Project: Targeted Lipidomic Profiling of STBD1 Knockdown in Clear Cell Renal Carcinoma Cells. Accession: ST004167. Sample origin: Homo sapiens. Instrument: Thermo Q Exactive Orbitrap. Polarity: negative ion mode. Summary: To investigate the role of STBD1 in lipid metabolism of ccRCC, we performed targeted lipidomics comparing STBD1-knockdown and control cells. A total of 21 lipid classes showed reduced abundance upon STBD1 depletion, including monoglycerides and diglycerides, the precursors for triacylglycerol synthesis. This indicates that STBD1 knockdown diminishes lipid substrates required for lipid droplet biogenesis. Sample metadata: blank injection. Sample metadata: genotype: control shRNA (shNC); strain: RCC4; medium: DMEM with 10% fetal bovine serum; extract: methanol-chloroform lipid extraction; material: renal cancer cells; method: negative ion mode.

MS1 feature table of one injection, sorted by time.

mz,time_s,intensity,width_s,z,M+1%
299.2231,1084,1.8e4,40,-,-
327.2544,1084,1.4e4,19,-,-
295.1824,1084,1.3e4,43,-,-
529.8690,1084,1.3e4,33,-,-
429.2805,1084,1.2e4,24,-,-
423.3274,1084,1.0e4,8,-,-
348.8144,1085,1.5e4,135,-,-
329.1527,1085,1.2e4,115,-,-
210.0769,1085,1.1e4,39,-,-
594.1672,1085,1.1e4,14,-,-
209.0814,1087,1.8e4,10,-,-
407.1689,1087,1.1e4,18,-,-
421.2270,1088,5.2e4,110,-,-
557.7413,1088,1.2e4,19,-,-
222.1578,1088,1.1e4,41,-,-
359.8765,1090,1.3e4,35,-,-
522.1952,1092,1.2e4,13,-,-
236.1053,1093,8.8e4,254,-,-
422.2304,1093,1.7e4,59,-,-
278.8299,1095,6.2e4,165,-,-
339.2003,1095,2.0e4,127,-,-
325.1846,1095,1.6e4,49,-,-
404.7761,1096,1.9e4,126,-,-
248.9855,1096,1.7e4,18,-,-
382.2837,1096,1.6e4,60,-,-
362.1670,1096,1.4e4,102,-,-
208.8448,1096,1.2e4,91,-,-
255.1602,1098,2.2e4,159,-,-
350.1258,1098,1.3e4,91,-,-
271.1553,1098,1.3e4,153,-,-
561.8404,1098,1.2e4,64,-,-
472.7636,1100,3.9e4,154,-,-
248.9850,1100,1.5e4,31,-,-
483.8240,1100,1.3e4,20,-,-
313.1659,1100,1.1e4,29,-,-
243.1795,1100,1.1e4,16,-,-
536.0592,1101,1.3e4,13,-,-
353.7786,1103,1.7e4,29,-,-
281.2123,1103,1.5e4,58,-,-
452.7062,1103,1.4e4,93,-,-
721.8056,1103,1.3e4,18,-,-
460.7378,1103,1.2e4,96,-,-
275.1140,1103,1.1e4,20,-,-
209.8495,1103,1.1e4,57,-,-
288.8588,1105,7.9e4,202,-,-
280.8269,1105,3.1e4,151,-,-
518.8238,1105,1.3e4,18,-,-
287.2229,1105,1.2e4,42,-,-
294.9506,1105,1.1e4,10,-,-
255.1239,1106,1.7e4,237,-,-
297.8171,1106,1.7e4,84,-,-
538.0566,1106,1.5e4,12,-,-
338.7855,1106,1.2e4,13,-,-
375.9102,1106,1.2e4,59,-,-
444.6742,1106,1.1e4,20,-,-
574.7853,1106,1.0e4,20,-,-
266.8042,1108,4.4e4,104,-,-
207.1387,1108,2.9e4,190,-,-
241.7579,1108,1.8e4,41,-,-
326.7599,1108,1.5e4,129,-,-
223.0973,1108,1.2e4,24,-,-
297.1710,1108,1.2e4,20,-,-
516.1899,1110,1.2e4,42,-,-
502.6329,1110,1.2e4,44,-,-
578.6515,1110,1.1e4,8,-,-
576.7821,1110,1.1e4,16,-,-
239.7603,1110,1.1e4,18,-,-
276.8329,1111,4.8e4,167,-,-
464.7318,1111,1.8e4,115,-,-
228.1603,1111,1.5e4,104,-,-
329.2336,1111,1.2e4,178,-,-
206.8504,1111,1.2e4,10,-,-
291.1604,1111,1.1e4,15,-,-
473.2831,1113,8.1e4,295,-,-
315.8778,1113,2.5e4,167,-,-
293.8233,1113,2.5e4,41,-,-
303.1453,1113,1.2e4,62,-,-
312.7513,1113,1.1e4,49,-,-
342.2371,1113,1.0e4,21,-,-
303.8520,1114,2.6e4,164,-,-
509.8113,1114,2.0e4,157,-,-
333.1357,1114,1.8e4,231,-,-
270.2157,1114,1.7e4,188,-,-
328.7570,1114,1.6e4,71,-,-
253.1446,1114,1.3e4,105,-,-
742.7167,1114,1.2e4,23,-,-
703.7441,1114,1.1e4,12,-,-
496.1030,1116,5.5e4,146,-,-
344.8204,1116,2.7e4,131,-,-
359.8757,1116,1.5e4,67,-,-
243.7551,1116,1.3e4,76,-,-
483.8243,1116,1.2e4,54,-,-
270.7982,1118,4.0e4,102,-,-
346.8174,1118,3.1e4,116,-,-
454.7032,1118,1.5e4,65,-,-
664.6997,1118,1.3e4,24,-,-
594.1676,1118,1.2e4,28,-,-
414.8049,1119,3.4e4,173,-,-
462.7349,1119,2.3e4,120,-,-
220.1012,1119,1.8e4,81,-,-
506.7979,1119,1.2e4,11,-,-
299.8664,1121,6.5e4,151,-,-
313.8808,1121,4.0e4,132,-,-
210.8420,1121,1.9e4,99,-,-
497.1059,1121,1.6e4,107,-,-
406.7732,1121,1.4e4,62,-,-
644.7695,1121,1.3e4,41,-,-
245.8931,1121,1.1e4,31,-,-
353.1321,1121,1.0e4,13,-,-
258.7740,1123,1.8e4,175,-,-
309.1715,1123,1.4e4,41,-,-
604.8720,1123,1.2e4,20,-,-
287.2230,1123,1.1e4,10,-,-
269.1550,1124,5.5e4,250,-,-
344.8855,1124,4.4e4,142,-,-
474.7606,1124,2.7e4,170,-,-
218.8738,1124,2.3e4,170,-,-
578.6521,1124,1.3e4,53,-,-
592.6753,1124,1.2e4,8,-,-
400.9096,1124,1.2e4,39,-,-
495.1090,1126,4.3e4,137,-,-
606.1957,1126,1.2e4,84,-,-
313.2021,1126,1.0e4,34,-,-
412.8081,1128,3.0e4,168,-,-
201.8017,1128,2.6e4,62,-,-
497.7855,1128,1.7e4,55,-,-
511.8841,1128,1.4e4,29,-,-
658.6650,1128,1.3e4,65,-,-
528.7249,1128,1.3e4,66,-,-
522.6904,1128,1.2e4,49,-,-
417.8334,1128,1.1e4,46,-,-
268.8011,1129,5.8e4,129,-,-
521.1431,1129,1.7e4,133,-,-
580.6494,1129,1.3e4,55,-,-
239.1651,1129,1.3e4,103,-,-
277.1447,1129,1.2e4,78,-,-
301.8635,1131,2.5e4,28,-,-
598.7099,1131,2.5e4,94,-,-
532.7193,1131,1.8e4,107,-,-
590.6780,1131,1.6e4,172,-,-
209.0818,1131,1.4e4,26,-,-
221.9026,1131,1.2e4,24,-,-
307.8461,1131,1.2e4,11,-,-
840.7906,1131,1.1e4,6,-,-
230.8997,1132,3.9e4,210,-,-
284.1739,1132,1.7e4,163,-,-
272.7953,1132,1.5e4,96,-,-
323.1068,1132,1.5e4,132,-,-
226.9627,1132,1.1e4,24,-,-
429.2808,1132,1.1e4,38,-,-
283.2645,1134,2.3e4,214,-,-
212.8492,1134,1.6e4,73,-,-
243.1795,1134,1.2e4,20,-,-
269.1394,1134,1.1e4,42,-,-
272.2314,1136,1.4e4,138,-,-
239.0924,1137,1.1e4,28,-,-
295.1825,1137,1.1e4,36,-,-
480.7955,1139,4.3e4,173,-,-
295.8201,1139,3.0e4,102,-,-
588.6810,1139,2.4e4,80,-,-
220.1466,1139,2.2e4,99,-,-
266.1515,1139,2.0e4,177,-,-
1265.9811,1139,1.8e4,161,-,-
336.7888,1139,1.6e4,118,-,-
415.8368,1139,1.5e4,31,-,-
429.7983,1139,1.2e4,46,-,-
594.1682,1139,1.1e4,18,-,-
212.9106,1139,1.0e4,49,-,-
493.1122,1140,4.3e4,153,-,-
270.1584,1140,1.2e4,44,-,-
565.7728,1140,1.1e4,28,-,-
474.3100,1140,1.0e4,47,-,-
493.2422,1142,1.2e4,31,-,-
422.8369,1144,5.9e4,210,-,-
298.2471,1144,1.8e4,44,-,-
281.2123,1144,1.6e4,15,-,-
343.2493,1144,1.5e4,83,-,-
294.9507,1144,1.2e4,31,-,-
667.5139,1144,1.2e4,24,-,-
629.8281,1144,1.2e4,16,-,-
596.1648,1144,1.0e4,21,-,-
381.8682,1145,2.6e4,159,-,-
470.7665,1145,2.5e4,148,-,-
380.2719,1145,1.6e4,99,-,-
345.1921,1145,1.2e4,46,-,-
443.3017,1147,1.4e4,102,-,-
363.8077,1147,1.2e4,72,-,-
346.8823,1149,4.1e4,129,-,-
698.7807,1149,1.6e4,11,-,-
221.8786,1149,1.3e4,44,-,-
216.1320,1149,1.1e4,10,-,-
506.7977,1149,1.0e4,11,-,-
482.7925,1150,5.7e4,175,-,-
497.1386,1150,1.5e4,127,-,-
542.7481,1152,2.4e4,143,-,-
538.7539,1152,2.1e4,175,-,-
711.7763,1152,1.3e4,33,-,-
254.0014,1152,1.2e4,78,-,-
422.2306,1152,1.0e4,21,-,-
490.1121,1154,5.5e4,124,-,-
